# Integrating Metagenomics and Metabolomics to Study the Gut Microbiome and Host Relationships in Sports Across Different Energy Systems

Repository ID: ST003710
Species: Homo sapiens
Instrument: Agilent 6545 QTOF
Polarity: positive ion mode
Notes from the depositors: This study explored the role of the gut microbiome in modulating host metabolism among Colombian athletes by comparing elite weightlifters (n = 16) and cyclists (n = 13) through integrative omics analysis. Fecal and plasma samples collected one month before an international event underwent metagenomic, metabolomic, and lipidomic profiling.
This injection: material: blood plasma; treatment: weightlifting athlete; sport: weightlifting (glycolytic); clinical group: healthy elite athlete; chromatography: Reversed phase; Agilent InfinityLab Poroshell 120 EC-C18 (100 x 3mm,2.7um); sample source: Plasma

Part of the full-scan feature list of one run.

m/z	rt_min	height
682.292	10.96	2.0e3
369.352	10.96	1.9e3
598.259	10.96	1.8e3
781.555	10.96	1.8e3
646.265	10.96	1.5e3
664.286	10.96	1.2e3
514.395	10.98	1.3e3
494.325	11.01	7.2e3
397.311	11.01	1.7e3
84.937	11.01	1.3e3
101.949	11.01	1.2e3
338.342	11.04	3.3e3
293.175	11.04	2.8e3
500.276	11.06	4.3e3
306.279	11.06	2.6e3
955.578	11.06	1.9e3
339.346	11.06	1.3e3
165.055	11.06	1.3e3
439.364	11.06	1.2e3
804.553	11.08	3.5e3
508.340	11.08	2.7e3
386.279	11.08	1.8e3
484.282	11.09	3.9e3
1003.580	11.09	2.5e3
256.301	11.09	2.2e3
483.249	11.11	5.4e3
1045.628	11.11	3.2e3
606.296	11.11	2.6e3
625.245	11.11	1.9e3
603.263	11.11	1.7e3
557.790	11.11	1.6e3
263.237	11.11	1.5e3
624.262	11.11	1.2e3
806.465	11.13	6.8e3
539.314	11.13	5.6e3
1083.639	11.13	4.9e3
808.466	11.13	4.7e3
865.342	11.13	4.3e3
532.321	11.13	4.1e3
637.420	11.13	3.8e3
531.325	11.13	3.5e3
791.494	11.13	3.3e3
604.291	11.13	3.2e3
591.262	11.13	2.9e3
622.264	11.13	1.9e3
578.257	11.13	1.6e3
258.110	11.14	7.0e3
818.962	11.14	6.9e3
574.259	11.14	6.0e3
623.440	11.14	5.9e3
281.296	11.14	4.3e3
818.459	11.14	3.8e3
240.100	11.14	3.4e3
810.979	11.14	2.9e3
1093.135	11.14	2.5e3
802.989	11.14	2.5e3
166.063	11.14	2.4e3
312.030	11.14	2.0e3
1082.642	11.14	1.4e3
1090.128	11.16	7.9e3
1087.158	11.16	7.3e3
558.798	11.16	6.5e3
803.986	11.16	6.1e3
830.462	11.16	4.4e3
615.263	11.16	3.7e3
551.313	11.16	3.1e3
571.296	11.16	3.0e3
1098.655	11.16	2.5e3
572.300	11.16	2.1e3
547.394	11.16	2.0e3
556.318	11.16	1.6e3
822.979	11.16	1.5e3
1086.150	11.16	1.4e3
1074.716	11.16	1.4e3
643.258	11.17	7.4e3
104.127	11.17	6.1e3
586.309	11.17	5.9e3
815.987	11.17	5.3e3
598.259	11.17	3.7e3
507.249	11.17	2.9e3
889.341	11.17	2.6e3
570.795	11.17	2.5e3
815.490	11.17	2.4e3
842.461	11.17	1.9e3
612.313	11.17	1.9e3
628.293	11.17	1.6e3
639.262	11.17	1.5e3
614.307	11.17	1.5e3
841.457	11.17	1.2e3
633.229	11.19	3.8e3
682.291	11.19	2.9e3
687.243	11.19	2.2e3
102.091	11.19	2.2e3
666.247	11.19	2.1e3
610.233	11.19	2.1e3
602.254	11.19	1.3e3
658.291	11.21	3.5e3
805.554	11.21	2.8e3
677.215	11.21	1.8e3
630.297	11.21	1.6e3
496.340	11.22	3.6e3
149.060	11.22	1.5e3
165.054	11.22	1.2e3
759.625	11.24	1.4e3
448.343	11.26	5.2e3
165.092	11.26	1.2e3
122.054	11.26	1.2e3
315.195	11.27	6.5e3
242.285	11.27	5.9e3
75.946	11.27	5.1e3
133.101	11.27	4.9e3
90.948	11.27	3.3e3
105.935	11.27	3.0e3
468.346	11.27	2.9e3
337.179	11.27	2.6e3
189.091	11.27	2.0e3
107.086	11.27	1.2e3
121.072	11.29	1.3e3
106.992	11.29	1.2e3
313.274	11.31	7.3e3
454.293	11.31	6.1e3
135.044	11.31	4.3e3
93.956	11.32	1.4e3
530.323	11.32	1.3e3
85.941	11.34	1.7e3
346.009	11.34	1.6e3
542.322	11.36	4.3e3
619.253	11.36	1.8e3
158.154	11.36	1.2e3
588.235	11.37	2.2e3
228.269	11.37	1.6e3
899.102	11.37	1.3e3
296.295	11.37	1.3e3
770.465	11.39	6.7e3
523.301	11.39	6.3e3
1074.598	11.39	5.6e3
522.797	11.39	5.6e3
459.250	11.39	5.2e3
1035.640	11.39	4.7e3
258.111	11.39	4.6e3
754.991	11.39	4.3e3
240.100	11.39	4.1e3
598.265	11.39	3.9e3
515.314	11.39	3.4e3
166.063	11.39	3.4e3
841.343	11.39	3.3e3
564.314	11.39	3.3e3
580.293	11.39	3.2e3
803.978	11.39	3.1e3
765.987	11.39	2.8e3
613.420	11.39	2.7e3
507.827	11.39	2.7e3
525.299	11.39	2.7e3
1091.599	11.39	2.6e3
762.980	11.39	2.5e3
507.326	11.39	2.4e3
524.801	11.39	2.2e3
578.257	11.39	2.0e3
592.264	11.39	1.7e3
475.223	11.39	1.7e3
863.324	11.39	1.7e3
783.335	11.39	1.4e3
256.004	11.39	1.3e3
593.265	11.39	1.3e3
533.787	11.39	1.3e3
555.292	11.39	1.2e3
585.229	11.41	4.7e3
618.248	11.41	3.4e3
579.262	11.41	3.2e3
805.319	11.41	1.8e3
591.263	11.41	1.5e3
830.499	11.41	1.5e3
212.053	11.41	1.4e3
113.964	11.41	1.3e3
482.284	11.41	1.2e3
590.234	11.41	1.2e3
823.331	11.41	1.2e3
684.273	11.41	1.2e3
804.553	11.42	5.5e3
780.553	11.42	3.9e3
634.291	11.42	3.3e3
437.375	11.42	3.0e3
616.286	11.42	2.6e3
663.246	11.42	2.5e3
327.078	11.42	1.9e3
653.215	11.42	1.8e3
820.526	11.42	1.6e3
812.617	11.42	1.4e3
767.578	11.42	1.4e3
506.361	11.44	4.6e3
372.311	11.44	1.6e3
568.428	11.44	1.2e3
568.338	11.46	3.8e3
592.338	11.47	5.2e3
279.232	11.47	1.4e3
328.359	11.47	1.3e3
413.305	11.49	2.0e3
571.424	11.49	1.8e3
669.274	11.49	1.3e3
277.216	11.49	1.2e3
